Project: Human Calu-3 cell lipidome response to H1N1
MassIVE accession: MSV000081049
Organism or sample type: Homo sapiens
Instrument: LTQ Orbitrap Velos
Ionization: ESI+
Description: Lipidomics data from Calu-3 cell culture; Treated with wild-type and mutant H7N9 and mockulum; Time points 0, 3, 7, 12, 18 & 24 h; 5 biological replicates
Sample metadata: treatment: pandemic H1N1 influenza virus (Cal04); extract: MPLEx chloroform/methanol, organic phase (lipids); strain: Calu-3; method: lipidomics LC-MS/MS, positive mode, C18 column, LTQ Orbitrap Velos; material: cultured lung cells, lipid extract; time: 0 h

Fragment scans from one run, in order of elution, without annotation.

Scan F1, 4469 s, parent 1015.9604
(426.057, 300)
(453.153, 341)
(515.619, 259)
(631.688, 630)
(632.651, 216)
(688.441, 446)
(689.615, 523)
(716.830, 271)
(726.693, 333)
(744.901, 214)
(811.971, 223)
(834.648, 254)
(902.406, 248)
(926.918, 319)
(955.439, 359)
(956.164, 341)
(957.679, 314)
(958.677, 228)
(965.643, 214)
(972.718, 446)
(977.872, 411)
(978.822, 351)
(979.734, 577)
(982.889, 304)
(992.492, 291)
(997.237, 907)
(998.047, 389)
(998.724, 1000)

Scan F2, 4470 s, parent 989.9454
(427.977, 220)
(502.448, 241)
(578.634, 1000)
(661.778, 336)
(688.565, 162)
(689.671, 942)
(690.825, 696)
(703.750, 193)
(715.887, 207)
(716.726, 246)
(718.088, 223)
(734.910, 179)
(849.786, 213)
(861.778, 169)
(866.876, 202)
(876.917, 307)
(882.969, 191)
(889.530, 223)
(929.477, 206)
(943.015, 170)
(944.952, 237)
(952.089, 334)
(954.106, 161)
(958.133, 385)
(960.952, 200)
(971.990, 786)
(972.905, 379)
(980.372, 296)

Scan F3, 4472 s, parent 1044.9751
(577.628, 198)
(603.512, 89)
(605.649, 189)
(631.123, 41)
(631.753, 529)
(633.629, 305)
(659.724, 404)
(661.806, 343)
(663.757, 57)
(687.705, 102)
(689.735, 401)
(690.624, 35)
(691.839, 51)
(715.772, 162)
(717.712, 760)
(743.817, 176)
(745.762, 1000)
(746.861, 37)
(771.776, 367)
(773.876, 70)
(799.816, 37)
(985.061, 37)
(1010.192, 41)
(1026.817, 32)
(1028.045, 315)

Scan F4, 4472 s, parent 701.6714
(95.015, 33)
(95.084, 310)
(97.100, 1000)
(107.084, 40)
(109.100, 302)
(111.116, 560)
(121.099, 96)
(123.116, 131)
(125.130, 85)
(135.115, 71)
(137.130, 65)
(149.131, 64)
(163.146, 46)
(184.070, 90)
(292.031, 31)
(462.223, 32)
(650.765, 32)
(701.672, 312)

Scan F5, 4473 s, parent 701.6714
(245.245, 66)
(373.422, 182)
(391.423, 295)
(401.433, 216)
(419.439, 259)
(431.275, 62)
(439.541, 62)
(447.367, 59)
(507.374, 59)
(508.401, 72)
(538.554, 57)
(554.282, 79)
(567.281, 54)
(571.355, 58)
(581.551, 89)
(588.469, 66)
(599.686, 63)
(621.436, 99)
(627.163, 83)
(641.436, 143)
(642.889, 133)
(643.662, 70)
(645.157, 102)
(645.785, 70)
(659.708, 114)
(671.396, 108)
(683.593, 1000)
(684.709, 199)

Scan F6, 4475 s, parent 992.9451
(579.683, 32)
(607.719, 31)
(635.655, 982)
(636.401, 36)
(663.674, 1000)
(691.677, 542)
(719.749, 111)

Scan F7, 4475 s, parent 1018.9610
(95.084, 300)
(97.100, 177)
(109.100, 239)
(111.115, 100)
(121.100, 65)
(123.115, 135)
(125.131, 36)
(135.115, 83)
(137.131, 72)
(149.130, 53)
(151.146, 56)
(165.161, 34)
(239.234, 45)
(247.239, 43)
(265.249, 146)
(267.264, 45)
(577.511, 144)
(605.542, 1000)
(633.572, 261)
(661.606, 55)
(663.620, 68)
(689.633, 139)
(691.651, 280)
(717.665, 662)
(719.680, 798)
(745.697, 384)

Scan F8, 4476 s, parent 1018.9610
(577.673, 153)
(605.606, 1000)
(633.715, 312)
(635.732, 32)
(661.749, 69)
(663.846, 71)
(689.729, 146)
(691.730, 372)
(717.778, 930)
(719.769, 645)
(720.376, 35)
(745.800, 327)
(747.978, 41)
(1001.953, 118)

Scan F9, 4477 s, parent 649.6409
(193.124, 79)
(197.180, 87)
(239.265, 161)
(287.155, 74)
(291.306, 98)
(295.154, 76)
(297.317, 104)
(313.284, 72)
(317.306, 88)
(335.411, 115)
(393.484, 255)
(443.308, 84)
(475.296, 91)
(477.391, 71)
(537.383, 259)
(575.366, 134)
(586.279, 107)
(589.355, 327)
(591.313, 303)
(593.428, 440)
(596.542, 74)
(603.382, 102)
(605.063, 167)
(613.327, 115)
(623.542, 79)
(631.578, 1000)
(632.499, 887)
(640.145, 90)

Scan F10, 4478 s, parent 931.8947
(341.130, 57)
(517.371, 75)
(518.387, 64)
(563.632, 302)
(565.385, 98)
(577.919, 58)
(601.461, 65)
(604.792, 58)
(630.848, 139)
(631.765, 82)
(632.745, 241)
(649.724, 163)
(663.893, 59)
(669.819, 83)
(675.733, 285)
(829.373, 61)
(865.351, 159)
(872.056, 113)
(872.843, 128)
(873.856, 87)
(887.078, 83)
(888.844, 72)
(896.622, 89)
(900.441, 89)
(913.637, 295)
(914.561, 236)
(915.375, 71)
(931.888, 1000)

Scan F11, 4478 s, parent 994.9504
(95.084, 355)
(96.088, 72)
(97.100, 177)
(109.100, 213)
(110.103, 50)
(111.115, 79)
(123.115, 158)
(137.131, 42)
(268.267, 32)
(284.164, 34)
(314.882, 151)
(315.898, 51)
(316.899, 707)
(358.945, 65)
(399.988, 81)
(400.991, 1000)
(538.867, 35)
(540.862, 89)
(624.959, 231)
(636.591, 88)
(637.595, 79)
(641.972, 50)
(642.970, 312)
(664.625, 93)
(665.622, 128)
(665.796, 31)
(692.654, 59)
(693.649, 53)

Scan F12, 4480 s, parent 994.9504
(369.133, 32)
(552.639, 77)
(580.675, 41)
(635.765, 297)
(636.756, 1000)
(637.616, 855)
(638.325, 42)
(663.679, 280)
(664.658, 923)
(665.753, 903)
(691.746, 211)
(692.762, 453)
(693.859, 532)
(719.782, 40)
(720.818, 139)
(721.802, 124)
(723.429, 42)
(749.854, 51)
(881.911, 36)
(934.840, 56)
(956.208, 32)
(976.542, 138)
(977.886, 95)
(979.433, 30)
